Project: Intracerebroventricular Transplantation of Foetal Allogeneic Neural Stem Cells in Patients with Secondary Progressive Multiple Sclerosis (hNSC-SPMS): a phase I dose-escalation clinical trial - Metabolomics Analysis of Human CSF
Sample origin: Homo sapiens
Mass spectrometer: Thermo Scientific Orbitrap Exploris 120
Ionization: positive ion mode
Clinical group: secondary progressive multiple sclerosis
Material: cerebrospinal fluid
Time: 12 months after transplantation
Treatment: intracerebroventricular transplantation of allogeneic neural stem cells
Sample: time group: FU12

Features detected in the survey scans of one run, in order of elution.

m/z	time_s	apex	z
217.1046	181	7.6e4	-
792.2275	181	7.4e4	1
790.2484	181	5.4e4	-
775.1568	181	1.8e5	-
408.3685	181	1.8e5	1
704.2122	181	9.5e4	1
845.1134	182	2.6e5	1
840.1577	182	1.5e5	1
100.1123	182	6.1e4	-
369.2976	182	7.2e5	1
265.2527	182	3.0e5	1
455.3345	182	1.9e5	1
695.0969	182	8.7e4	-
247.2421	182	7.1e4	-
83.0605	183	8.6e5	-
99.0555	183	7.6e5	-
124.0871	183	7.0e5	-
113.0711	183	6.2e5	-
114.0735	183	5.3e5	1
523.0977	183	5.0e5	1
87.0918	183	3.2e5	-
861.0740	183	1.4e5	1
101.0712	183	1.3e5	-
613.1479	183	1.2e5	-
404.2361	183	1.1e5	-
563.0746	183	8.7e4	1
507.0663	183	4.7e4	-
657.1119	183	8.1e5	1
725.0994	183	4.8e5	1
639.1014	183	1.5e5	1
579.1062	183	1.3e5	1
475.0036	183	1.0e5	-
614.1477	183	8.9e4	-
567.0610	183	8.3e4	1
618.1533	183	7.8e4	1
793.0869	183	7.4e4	1
546.1139	183	7.3e4	1
769.1150	183	7.0e4	1
325.2714	183	6.8e4	-
375.0636	183	5.8e4	2
651.1044	183	5.0e4	-
711.1279	183	1.3e5	1
573.1473	183	9.9e4	1
764.1597	183	9.9e4	1
589.4291	183	6.3e4	-
812.6173	183	4.7e4	-
929.0618	183	4.6e4	-
644.1902	184	6.6e5	1
672.2218	184	5.2e4	-
745.1544	184	3.1e5	1
794.2071	184	3.0e5	1
727.1438	184	1.2e5	1
762.1809	184	9.9e4	1
218.9197	184	9.1e4	-
545.4027	184	7.8e4	-
835.1237	185	1.4e5	1
778.2119	185	1.1e5	1
556.8602	185	7.8e4	-
88.0758	185	6.2e4	-
799.1625	185	6.3e5	1
608.8773	185	2.5e5	-
488.8727	185	1.0e5	-
676.8647	185	7.8e4	-
474.9401	185	5.4e4	-
743.1750	185	5.3e4	1
294.9390	185	6.6e5	-
619.0985	185	6.5e5	1
124.0871	185	5.1e5	-
83.0605	185	4.6e5	-
113.0711	185	4.5e5	-
783.1674	185	4.3e5	1
216.9227	185	2.5e5	-
614.1430	185	2.4e5	1
87.0918	185	2.3e5	-
472.9021	185	2.2e5	1
101.0711	185	1.5e5	-
695.0966	185	1.4e5	1
420.8851	185	1.4e5	-
163.0978	185	9.4e4	-
364.3422	185	7.4e4	1
499.9049	185	7.0e4	-
501.3765	186	1.3e5	1
228.9557	186	7.1e4	-
387.1326	186	3.0e5	1
369.1219	186	9.3e4	1
308.2948	186	3.0e5	1
457.3502	186	2.1e5	-
705.4770	186	7.3e4	1
503.1223	187	2.3e5	1
515.1025	187	2.2e5	1
522.2045	187	1.2e5	1
567.1157	187	1.1e5	1
597.1167	187	1.0e5	1
266.1727	187	5.2e4	-
449.1141	187	5.0e4	-
226.1802	187	8.2e5	1
228.1958	187	6.2e5	1
845.1134	187	5.3e5	1
395.3632	187	2.4e5	1
212.2009	187	2.3e5	1
